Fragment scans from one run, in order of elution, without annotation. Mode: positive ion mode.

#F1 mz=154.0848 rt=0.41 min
'154.082': 100 / '146.999': 10 / '110.069': 7 / '113.968': 6

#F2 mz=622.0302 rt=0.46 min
'622.031': 100 / '540.005': 11 / '477.994': 8 / '186.966': 6 / '393.967': 5 / '290.927': 4 / '227.933': 4 / '154.082': 3 / '492.128': 3 / '212.911': 3 / '176.064': 3 / '269.945': 3 / '288.933': 3 / '558.008': 3 / '252.925': 3 / '285.958': 2 / '475.992': 2 / '245.939': 2 / '291.937': 2 / '359.030': 2 / '307.940': 2 / '310.065': 2

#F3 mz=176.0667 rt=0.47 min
'176.068': 100 / '102.968': 11 / '115.090': 10 / '159.079': 10 / '119.049': 10 / '113.071': 9 / '128.985': 9 / '121.030': 9 / '95.052': 8 / '131.131': 8 / '141.063': 8 / '113.027': 7 / '145.019': 7 / '89.907': 7 / '107.034': 7 / '133.929': 6 / '106.992': 6 / '152.971': 6

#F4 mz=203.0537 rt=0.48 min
'203.052': 100 / '159.970': 34 / '102.092': 28 / '118.944': 14 / '113.963': 13 / '141.963': 11 / '176.995': 10 / '196.991': 8 / '133.007': 7 / '161.006': 7 / '196.972': 7 / '178.994': 7 / '132.971': 6 / '85.050': 6 / '87.949': 6 / '97.994': 5 / '163.029': 5 / '181.042': 5 / '185.036': 5 / '136.939': 4 / '186.966': 4 / '145.066': 4

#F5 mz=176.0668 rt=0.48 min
'176.066': 100 / '166.061': 10 / '130.048': 8 / '129.019': 8 / '84.959': 8 / '116.072': 7 / '142.041': 6 / '149.024': 6 / '159.083': 6 / '130.102': 5 / '128.990': 5 / '159.061': 5 / '100.990': 4 / '124.998': 4

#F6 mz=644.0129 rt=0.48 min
'644.012': 100 / '226.044': 47 / '176.065': 17 / '184.981': 17 / '203.061': 14 / '549.813': 11 / '387.101': 11 / '347.960': 11 / '460.220': 10 / '557.136': 10 / '117.985': 10 / '154.088': 9 / '316.993': 9 / '80.946': 9 / '347.078': 9 / '348.112': 9 / '381.988': 9 / '412.019': 8 / '512.405': 8 / '343.061': 8 / '353.915': 8 / '537.156': 8

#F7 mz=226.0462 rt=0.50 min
'226.047': 100 / '132.105': 7 / '184.914': 7 / '209.153': 7 / '207.023': 6 / '137.134': 6 / '181.022': 6 / '86.097': 6 / '109.102': 6 / '98.960': 5 / '145.056': 5 / '143.961': 4 / '125.979': 4

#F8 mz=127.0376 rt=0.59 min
'127.039': 100 / '84.960': 28 / '102.976': 7 / '80.028': 5

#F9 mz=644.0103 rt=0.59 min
'644.011': 100 / '334.045': 18 / '337.045': 17 / '377.971': 16 / '164.926': 16 / '149.020': 14 / '327.014': 14 / '543.568': 14 / '287.056': 14 / '161.025': 13 / '572.764': 13 / '232.890': 13 / '273.050': 13 / '450.897': 12 / '490.910': 12 / '618.048': 12 / '208.878': 12 / '228.084': 12 / '367.937': 12 / '596.726': 12 / '337.933': 11 / '514.164': 10

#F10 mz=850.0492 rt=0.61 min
'807.999': 100 / '809.000': 49 / '850.048': 48 / '245.937': 18 / '809.049': 13 / '299.934': 13 / '544.996': 12 / '413.279': 11 / '76.927': 9 / '216.955': 9 / '440.964': 8 / '370.956': 8 / '675.982': 8 / '297.931': 8 / '319.014': 8 / '149.022': 7 / '189.009': 7 / '242.975': 7 / '326.986': 7 / '336.881': 7 / '339.944': 7 / '387.126': 7

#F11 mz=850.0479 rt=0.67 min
'808.002': 100 / '372.068': 21 / '808.998': 12 / '319.935': 11 / '850.036': 11 / '463.953': 9 / '174.055': 8 / '204.063': 8 / '576.560': 8 / '135.973': 7 / '319.058': 7 / '731.626': 7 / '792.100': 6 / '179.971': 6 / '318.925': 6 / '154.987': 6 / '164.961': 6 / '417.908': 6 / '468.918': 6 / '316.133': 6 / '286.011': 6 / '359.938': 6

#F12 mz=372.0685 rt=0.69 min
'372.067': 100 / '196.037': 22 / '316.080': 14 / '169.954': 10 / '152.070': 10 / '272.038': 10 / '221.005': 10 / '197.033': 9 / '310.074': 9 / '128.893': 8 / '297.070': 8 / '202.993': 8 / '136.073': 7 / '165.040': 7 / '119.009': 7 / '314.093': 6

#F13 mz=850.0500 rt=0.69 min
'808.002': 100 / '850.048': 22 / '808.069': 16 / '373.061': 15 / '809.004': 15 / '675.979': 14 / '350.083': 14 / '174.055': 12 / '677.016': 10 / '656.954': 8 / '745.039': 7 / '322.015': 7 / '207.916': 7 / '296.971': 7 / '351.055': 7 / '703.580': 7 / '503.942': 6 / '562.977': 6 / '697.410': 6 / '382.024': 6 / '739.588': 6 / '243.951': 6

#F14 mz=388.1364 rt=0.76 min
'152.072': 100 / '153.073': 29 / '141.023': 22 / '247.081': 18 / '154.071': 17 / '328.105': 17 / '208.049': 16 / '224.948': 13 / '256.057': 11 / '300.050': 11 / '215.060': 11 / '230.887': 11 / '286.088': 11 / '296.939': 11 / '295.047': 11 / '110.059': 10 / '144.980': 10 / '234.990': 9 / '167.033': 8 / '386.128': 8 / '149.029': 7 / '245.050': 7

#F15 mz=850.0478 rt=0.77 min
'808.010': 100 / '808.993': 37 / '850.050': 33 / '227.931': 17 / '563.978': 15 / '661.452': 13 / '471.962': 12 / '245.939': 12 / '196.041': 11 / '243.081': 11 / '156.946': 10 / '671.431': 10 / '148.969': 10 / '775.439': 9 / '386.464': 9 / '424.010': 9 / '340.929': 9 / '384.035': 9 / '391.932': 9 / '246.928': 8 / '656.848': 8 / '212.913': 8

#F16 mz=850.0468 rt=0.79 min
'808.002': 100 / '850.040': 21 / '299.931': 19 / '391.943': 14 / '808.997': 14 / '196.033': 12 / '372.069': 12 / '633.445': 11 / '543.968': 8 / '83.021': 8 / '292.087': 8 / '104.110': 8 / '423.053': 7 / '445.866': 7 / '808.459': 7 / '211.905': 7 / '80.952': 7 / '411.942': 7 / '538.169': 7 / '359.949': 6 / '610.970': 6 / '227.931': 6

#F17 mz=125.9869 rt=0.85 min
'84.960': 100 / '86.955': 9 / '88.933': 8 / '106.947': 7

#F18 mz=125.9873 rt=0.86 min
'84.960': 100 / '107.951': 16 / '84.994': 11 / '106.993': 10 / '106.920': 9 / '102.964': 9 / '86.957': 6 / '125.984': 6

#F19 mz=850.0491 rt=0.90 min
'808.000': 100 / '809.004': 23 / '675.974': 22 / '319.924': 8 / '850.043': 8 / '175.037': 7 / '424.021': 7 / '191.031': 7 / '231.075': 7 / '586.210': 7 / '384.061': 6 / '431.941': 6 / '228.910': 6 / '232.077': 6 / '723.423': 6 / '304.917': 6 / '308.843': 6 / '372.065': 6 / '570.989': 6 / '243.942': 6 / '310.933': 6 / '245.941': 6

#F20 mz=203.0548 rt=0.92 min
'84.960': 100 / '159.969': 94 / '141.959': 70 / '136.954': 68 / '118.944': 57 / '177.980': 40 / '178.998': 39 / '178.981': 34 / '142.976': 23 / '203.057': 22 / '144.988': 21 / '97.967': 20 / '179.032': 16 / '163.028': 15 / '163.017': 15 / '185.923': 14 / '186.079': 14 / '174.027': 14 / '86.097': 13 / '161.996': 13 / '158.116': 12 / '176.987': 12

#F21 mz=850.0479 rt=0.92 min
'808.002': 100 / '850.041': 28 / '808.990': 18 / '472.957': 11 / '202.970': 8 / '716.130': 8 / '175.050': 7 / '309.911': 7 / '196.003': 7 / '675.980': 6 / '703.152': 6 / '159.029': 6 / '525.952': 6 / '101.984': 6 / '685.937': 6 / '533.812': 6 / '810.074': 6 / '236.954': 6 / '381.987': 6 / '677.011': 6 / '153.988': 5 / '300.028': 5

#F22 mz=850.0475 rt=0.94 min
'808.001': 100 / '809.001': 24 / '185.948': 13 / '153.984': 11 / '655.991': 11 / '576.414': 8 / '505.177': 8 / '676.955': 7 / '677.142': 7 / '270.929': 7 / '439.989': 7 / '174.038': 7 / '231.079': 7 / '248.934': 7 / '299.919': 7 / '236.967': 6 / '256.966': 6 / '359.941': 6 / '164.072': 6 / '372.066': 6 / '642.957': 6 / '254.974': 6

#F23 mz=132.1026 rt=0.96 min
'86.097': 100 / '132.105': 99 / '103.054': 36 / '87.048': 11 / '112.956': 7

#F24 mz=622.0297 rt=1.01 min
'622.029': 100 / '540.006': 12 / '393.972': 6 / '349.962': 5 / '269.996': 5 / '558.011': 5 / '413.972': 4 / '455.994': 4 / '331.953': 4 / '290.926': 3 / '267.940': 3 / '166.089': 3 / '247.934': 3 / '268.927': 3 / '301.027': 3 / '245.937': 3 / '274.938': 3 / '353.943': 3 / '126.001': 2 / '210.922': 2 / '212.921': 2 / '197.920': 2

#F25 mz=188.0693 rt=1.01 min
'188.069': 100 / '113.969': 39 / '148.930': 17 / '109.068': 16 / '169.122': 14 / '86.993': 13 / '159.009': 12 / '181.975': 11 / '163.935': 11 / '81.071': 10 / '143.007': 9 / '146.019': 8 / '169.215': 6 / '80.965': 5 / '162.005': 4

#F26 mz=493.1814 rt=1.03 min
'166.088': 100 / '120.082': 40 / '152.070': 15 / '167.093': 5 / '149.060': 5 / '121.087': 4 / '153.082': 3 / '121.051': 2

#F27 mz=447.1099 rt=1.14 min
'271.078': 100 / '166.086': 57 / '182.028': 49 / '140.019': 44 / '447.114': 34 / '120.083': 27 / '371.069': 22 / '166.036': 22 / '208.044': 20 / '319.106': 15 / '360.115': 15 / '273.080': 12 / '363.164': 12 / '316.051': 12 / '386.034': 12 / '188.004': 11 / '363.916': 11 / '272.078': 11 / '335.189': 11 / '398.971': 10 / '152.067': 10 / '142.011': 9

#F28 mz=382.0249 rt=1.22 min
'224.001': 100 / '294.002': 31 / '134.063': 23 / '194.987': 22 / '197.953': 20 / '301.157': 19 / '195.970': 19 / '201.019': 18 / '208.031': 17 / '233.957': 16 / '355.948': 16 / '178.966': 15 / '196.953': 15 / '203.074': 15 / '241.018': 15 / '125.962': 14 / '210.958': 14 / '322.086': 14 / '256.952': 14 / '262.012': 13 / '279.032': 13 / '296.035': 13

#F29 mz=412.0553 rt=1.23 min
'226.037': 100 / '384.066': 83 / '324.044': 79 / '208.030': 73 / '250.039': 39 / '244.052': 32 / '190.017': 28 / '296.042': 25 / '194.010': 23 / '300.034': 23 / '294.043': 20 / '306.027': 20 / '385.057': 20 / '304.048': 18 / '348.042': 18 / '223.008': 18 / '366.055': 18 / '224.024': 17 / '376.816': 17 / '311.067': 16 / '184.998': 16 / '193.001': 15

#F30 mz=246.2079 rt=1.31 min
'246.210': 100 / '132.101': 20 / '86.098': 17 / '102.091': 17 / '113.060': 16 / '188.081': 13 / '193.990': 13 / '181.002': 12 / '157.013': 12 / '132.065': 11 / '166.097': 11 / '179.025': 11 / '226.149': 10 / '189.985': 9 / '156.002': 9 / '182.118': 9 / '155.066': 8 / '152.070': 8 / '208.029': 8 / '123.119': 7 / '199.012': 7

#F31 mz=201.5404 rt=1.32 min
'159.971': 100 / '141.958': 79 / '118.944': 69 / '97.968': 41 / '160.989': 33 / '170.041': 30 / '178.973': 30 / '136.951': 27 / '81.070': 26 / '155.977': 26 / '113.969': 26 / '160.972': 26 / '179.004': 25 / '142.960': 24 / '158.972': 21 / '132.101': 20 / '160.058': 18 / '145.065': 17 / '130.953': 16 / '127.078': 15 / '177.977': 15 / '161.014': 15

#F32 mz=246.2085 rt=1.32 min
'246.208': 100 / '232.033': 24 / '146.120': 19 / '152.075': 16 / '102.071': 12 / '145.031': 11 / '103.096': 11 / '203.970': 11 / '209.041': 10 / '203.153': 10 / '221.034': 10 / '225.059': 10 / '217.984': 9 / '84.959': 9 / '123.119': 8 / '129.091': 8 / '229.087': 8 / '156.991': 8 / '141.963': 7 / '180.995': 7 / '235.064': 7 / '102.094': 6

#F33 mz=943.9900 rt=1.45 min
'943.992': 100 / '175.036': 8 / '569.129': 8 / '136.080': 8 / '600.120': 8 / '735.131': 7 / '716.097': 7 / '491.051': 7 / '471.054': 7 / '305.086': 6 / '735.793': 6 / '814.999': 6 / '840.569': 6 / '262.035': 6 / '428.900': 5 / '261.016': 5 / '748.004': 5 / '800.121': 5 / '276.100': 5 / '460.468': 5 / '151.063': 5 / '413.071': 5

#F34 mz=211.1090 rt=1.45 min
'211.108': 100 / '170.081': 17 / '98.955': 12 / '98.064': 11 / '160.037': 11 / '86.052': 11 / '142.049': 10 / '114.059': 10 / '185.100': 10 / '181.119': 9 / '108.989': 8 / '170.944': 8 / '162.914': 8 / '137.087': 8 / '187.967': 7 / '109.063': 6 / '128.985': 6 / '151.040': 6 / '164.053': 6 / '197.925': 6 / '150.058': 6 / '126.994': 5

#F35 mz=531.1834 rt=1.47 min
'204.086': 100 / '186.079': 53 / '126.054': 35 / '144.065': 30 / '205.089': 27 / '138.059': 18 / '498.493': 14 / '284.102': 14 / '296.103': 14 / '329.182': 12 / '403.002': 12 / '335.964': 11 / '267.996': 11 / '185.056': 10 / '253.078': 10 / '303.157': 10 / '375.094': 10 / '147.076': 9 / '401.074': 9 / '418.083': 9 / '196.097': 9 / '394.786': 9

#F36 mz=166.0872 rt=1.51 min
'120.081': 100 / '166.090': 63 / '142.025': 60 / '133.019': 20 / '149.064': 16 / '84.960': 15 / '151.029': 14 / '103.055': 14 / '108.048': 11 / '121.084': 10 / '124.013': 10 / '90.949': 8 / '131.048': 6 / '123.047': 6 / '147.105': 6 / '114.026': 6 / '124.092': 6 / '100.933': 6 / '154.035': 6 / '128.954': 5 / '109.864': 5 / '151.060': 5

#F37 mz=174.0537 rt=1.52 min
'174.054': 100 / '86.097': 14 / '141.094': 11 / '149.946': 11 / '124.995': 9 / '171.042': 8 / '91.055': 8 / '152.049': 8 / '110.057': 7 / '154.974': 7 / '109.063': 6 / '85.067': 4

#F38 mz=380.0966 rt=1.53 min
'380.095': 100 / '204.065': 50 / '136.061': 17 / '252.074': 15 / '162.079': 12 / '213.100': 10 / '231.063': 8 / '228.121': 8 / '97.067': 7 / '222.079': 7 / '181.015': 6 / '369.069': 6 / '229.085': 6 / '262.999': 6 / '337.077': 5 / '83.115': 5 / '320.262': 5 / '169.019': 5 / '226.041': 5 / '227.121': 5 / '216.987': 4 / '320.038': 4

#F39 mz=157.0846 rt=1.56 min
'157.083': 100 / '135.032': 25 / '99.046': 22 / '111.043': 19 / '128.952': 18 / '131.975': 15 / '114.967': 13 / '139.077': 13 / '146.959': 12 / '97.065': 12 / '110.076': 9 / '116.969': 8 / '97.005': 7

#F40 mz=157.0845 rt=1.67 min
'157.084': 100 / '112.114': 22 / '95.087': 18 / '138.043': 13 / '90.948': 8 / '111.060': 8 / '111.969': 8 / '117.962': 8 / '146.964': 7 / '116.976': 7 / '106.991': 5 / '110.981': 5 / '123.004': 4

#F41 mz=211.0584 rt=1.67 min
'211.060': 100 / '132.034': 16 / '190.004': 14 / '97.991': 13 / '91.051': 12 / '154.104': 12 / '194.123': 12 / '121.025': 11 / '119.066': 10 / '147.819': 10 / '126.974': 10 / '153.020': 10 / '108.989': 9 / '125.984': 9 / '139.113': 9 / '158.121': 8 / '84.961': 8 / '151.078': 8 / '193.158': 7 / '192.077': 6

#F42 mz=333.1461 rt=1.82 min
'333.151': 100 / '315.136': 46 / '248.040': 41 / '186.020': 35 / '238.084': 35 / '316.134': 32 / '247.048': 32 / '227.112': 29 / '152.035': 27 / '253.109': 27 / '325.063': 27 / '185.930': 24 / '190.048': 24 / '255.018': 23 / '331.151': 23 / '198.997': 22 / '121.102': 21 / '182.098': 21 / '220.034': 21 / '93.072': 20 / '196.101': 20 / '218.873': 20

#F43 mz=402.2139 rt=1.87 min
'402.215': 100 / '202.108': 56 / '105.034': 20 / '203.108': 18 / '224.036': 16 / '246.029': 12 / '97.032': 12 / '241.106': 12 / '239.063': 12 / '225.083': 11 / '246.081': 11 / '342.040': 11 / '193.106': 11 / '268.998': 11 / '359.081': 10 / '176.082': 10 / '163.112': 10 / '123.115': 10 / '210.163': 10 / '145.051': 9 / '284.069': 9 / '400.088': 9

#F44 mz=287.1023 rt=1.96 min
'287.099': 100 / '165.045': 20 / '107.046': 17 / '153.127': 17 / '181.068': 16 / '214.094': 13 / '180.949': 11 / '222.101': 11 / '175.120': 11 / '246.141': 11 / '247.020': 11 / '188.080': 11 / '262.994': 11 / '228.075': 11 / '270.080': 11 / '123.082': 10 / '159.041': 10 / '142.086': 9 / '213.106': 9 / '208.984': 9 / '269.123': 7 / '251.083': 7

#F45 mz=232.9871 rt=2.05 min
'232.987': 100 / '153.032': 21 / '100.072': 16 / '181.124': 11 / '110.061': 10 / '125.936': 10 / '171.099': 9 / '128.107': 9 / '169.026': 9 / '162.942': 8 / '187.063': 4

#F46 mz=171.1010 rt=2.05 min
'171.103': 100 / '126.089': 21 / '130.012': 11 / '130.062': 11 / '147.003': 10 / '148.962': 10 / '154.085': 9 / '128.094': 8 / '99.046': 8 / '100.992': 7 / '130.085': 6 / '124.887': 6 / '124.929': 6 / '142.049': 5

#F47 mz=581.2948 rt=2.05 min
'581.288': 100 / '501.338': 39 / '502.337': 19 / '160.971': 9 / '118.071': 9 / '441.330': 8 / '473.982': 7 / '424.148': 7 / '334.994': 6 / '419.122': 6 / '331.231': 6 / '330.999': 6 / '167.000': 6 / '171.105': 6 / '226.961': 5 / '354.137': 5 / '146.062': 5 / '202.143': 5 / '203.062': 5 / '287.775': 5 / '392.190': 5 / '217.040': 5

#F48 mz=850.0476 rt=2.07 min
'808.003': 100 / '232.987': 48 / '808.999': 16 / '850.060': 14 / '245.933': 11 / '438.028': 10 / '248.919': 9 / '675.978': 9 / '663.938': 7 / '442.964': 7 / '543.956': 7 / '355.063': 6 / '194.983': 6 / '320.931': 6 / '363.031': 6 / '443.067': 6 / '811.022': 6 / '234.990': 6 / '847.886': 6 / '454.973': 5 / '279.083': 5 / '455.967': 5

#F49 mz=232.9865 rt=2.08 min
'232.986': 100 / '161.014': 20 / '228.947': 19 / '180.975': 18 / '171.115': 16 / '168.956': 15 / '177.108': 15 / '226.951': 14 / '143.069': 14 / '179.111': 14 / '189.103': 13 / '143.995': 12 / '112.085': 12 / '85.027': 12 / '223.080': 12 / '153.030': 11 / '204.092': 11 / '125.925': 10 / '142.940': 10 / '155.037': 10 / '155.117': 10 / '165.912': 10

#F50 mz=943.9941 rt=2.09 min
'943.993': 100 / '940.996': 20 / '127.940': 18 / '498.948': 18 / '746.008': 17 / '442.987': 16 / '592.920': 16 / '566.972': 15 / '486.127': 15 / '501.959': 14 / '753.220': 14 / '533.240': 13 / '574.957': 13 / '731.116': 13 / '144.105': 12 / '494.927': 12 / '528.922': 12 / '245.188': 12 / '254.946': 12 / '344.961': 12 / '653.013': 12 / '856.961': 12

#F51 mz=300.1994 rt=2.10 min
'300.200': 100 / '193.141': 37 / '145.049': 26 / '123.117': 19 / '143.093': 15 / '159.063': 13 / '283.118': 10 / '273.163': 9 / '214.033': 9 / '298.172': 9 / '133.100': 9 / '272.158': 9 / '209.082': 8 / '250.941': 8 / '202.106': 8 / '231.040': 8 / '101.062': 8 / '228.123': 7 / '230.117': 7 / '250.152': 7 / '248.041': 7 / '123.078': 7

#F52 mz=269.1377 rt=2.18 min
'269.140': 100 / '123.118': 43 / '209.086': 31 / '267.134': 29 / '222.065': 27 / '207.021': 26 / '245.073': 26 / '85.067': 22 / '216.954': 22 / '189.086': 21 / '255.092': 21 / '153.091': 20 / '191.070': 20 / '265.253': 20 / '247.103': 19 / '123.054': 19 / '209.129': 19 / '247.054': 19 / '104.095': 18 / '137.144': 18 / '247.030': 18 / '251.204': 18

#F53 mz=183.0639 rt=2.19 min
'159.971': 100 / '183.063': 93 / '141.962': 82 / '97.967': 21 / '107.088': 19 / '88.996': 17 / '168.088': 17 / '84.958': 14 / '128.965': 14 / '159.054': 13 / '171.039': 13 / '131.978': 12 / '114.954': 12 / '123.042': 12 / '130.963': 12 / '166.124': 12 / '95.085': 11 / '102.916': 11 / '159.921': 11 / '113.966': 11 / '116.939': 9 / '98.966': 8

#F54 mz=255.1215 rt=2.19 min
'255.121': 100 / '181.083': 37 / '123.041': 20 / '197.097': 19 / '231.974': 17 / '110.977': 17 / '211.073': 15 / '217.011': 14 / '238.151': 14 / '140.105': 14 / '88.076': 13 / '215.153': 13 / '237.189': 13 / '168.019': 12 / '186.991': 12 / '187.052': 12 / '219.098': 12 / '248.983': 12 / '84.079': 12 / '177.089': 12 / '202.102': 12 / '205.088': 12

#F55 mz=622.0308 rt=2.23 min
'622.030': 100 / '540.003': 11 / '341.160': 8 / '167.939': 7 / '298.202': 6 / '227.933': 6 / '229.921': 5 / '451.220': 5 / '245.938': 5 / '343.171': 5 / '247.930': 4 / '301.077': 4 / '311.953': 4 / '309.951': 4 / '467.344': 4 / '341.193': 4 / '247.046': 4 / '373.964': 4 / '455.986': 4 / '510.252': 4 / '606.959': 4 / '145.032': 4

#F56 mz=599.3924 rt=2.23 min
'599.390': 100 / '102.093': 33 / '416.235': 23 / '128.109': 21 / '216.123': 20 / '301.074': 20 / '385.264': 20 / '280.101': 15 / '159.071': 15 / '323.056': 15 / '317.041': 13 / '325.164': 13 / '318.052': 12 / '323.150': 12 / '324.059': 12 / '451.059': 12 / '298.200': 11 / '165.020': 11 / '233.064': 11 / '166.096': 10 / '203.075': 10 / '375.989': 10

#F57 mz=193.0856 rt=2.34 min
'135.047': 100 / '149.087': 64 / '168.950': 57 / '150.938': 43 / '150.092': 38 / '138.069': 38 / '88.974': 36 / '99.002': 36 / '164.986': 35 / '167.140': 34 / '108.912': 33 / '170.975': 30 / '150.013': 29 / '146.096': 26 / '109.962': 22 / '120.982': 22 / '126.010': 20 / '132.002': 19

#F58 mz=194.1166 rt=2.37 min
'194.117': 100 / '183.058': 7 / '80.930': 5 / '106.987': 5 / '84.958': 5 / '161.071': 5 / '131.965': 5 / '151.116': 5 / '182.028': 5 / '186.079': 5 / '108.993': 4 / '121.105': 4 / '108.917': 4 / '151.940': 3 / '111.073': 3 / '109.957': 3 / '182.822': 3 / '135.046': 3 / '145.006': 3

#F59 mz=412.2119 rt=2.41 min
'412.210': 100 / '184.074': 48 / '104.109': 44 / '229.142': 20 / '394.208': 10 / '320.065': 9 / '223.093': 8 / '332.983': 8 / '140.997': 8 / '103.993': 7 / '96.056': 7 / '112.089': 7 / '291.102': 7 / '307.904': 7 / '267.106': 7 / '106.114': 6 / '109.105': 6 / '333.960': 6 / '215.994': 6 / '216.065': 6 / '304.985': 6 / '132.959': 6

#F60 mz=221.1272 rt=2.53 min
'221.128': 100 / '194.114': 10 / '174.094': 6 / '169.080': 2 / '175.090': 2 / '180.073': 2 / '105.048': 2 / '129.054': 2 / '143.130': 2 / '123.044': 2 / '196.062': 2 / '203.056': 2 / '110.955': 2 / '166.933': 2 / '195.980': 2 / '123.080': 2 / '160.874': 2 / '174.071': 2 / '152.954': 2 / '91.051': 2 / '195.122': 2 / '171.019': 1

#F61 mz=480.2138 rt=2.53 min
'480.214': 100 / '285.125': 39 / '194.085': 18 / '435.190': 14 / '267.110': 13 / '286.130': 13 / '203.072': 11 / '225.103': 11 / '358.164': 10 / '227.117': 9 / '357.162': 7 / '478.202': 7 / '314.142': 7 / '463.195': 7 / '301.130': 6 / '304.154': 6 / '342.142': 6 / '390.176': 6 / '302.140': 6 / '315.151': 6 / '296.122': 5 / '195.089': 5

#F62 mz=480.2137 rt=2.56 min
'480.212': 100 / '197.075': 31 / '343.141': 30 / '267.111': 30 / '285.124': 28 / '315.149': 25 / '435.186': 24 / '166.084': 22 / '397.723': 20 / '435.912': 20 / '122.023': 19 / '245.062': 19 / '203.090': 17 / '422.069': 17 / '188.974': 16 / '255.102': 16 / '132.066': 16 / '286.130': 16 / '404.176': 15 / '409.170': 15 / '147.007': 15 / '226.083': 15

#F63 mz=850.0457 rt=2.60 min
'808.005': 100 / '167.937': 22 / '165.993': 14 / '240.097': 14 / '162.967': 14 / '366.366': 13 / '635.320': 13 / '593.122': 13 / '334.719': 12 / '768.910': 12 / '233.079': 11 / '237.962': 11 / '299.270': 11 / '504.023': 11 / '809.003': 11 / '373.166': 11 / '487.969': 11 / '565.252': 11 / '613.217': 10 / '248.916': 10 / '551.827': 10 / '752.341': 10

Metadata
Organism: Homo sapiens
Acquired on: maXis 4G
Preparation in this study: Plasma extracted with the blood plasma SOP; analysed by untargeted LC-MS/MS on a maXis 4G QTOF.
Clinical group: healthy
Material: blood plasma
Project: Nobel twin study blood plasma
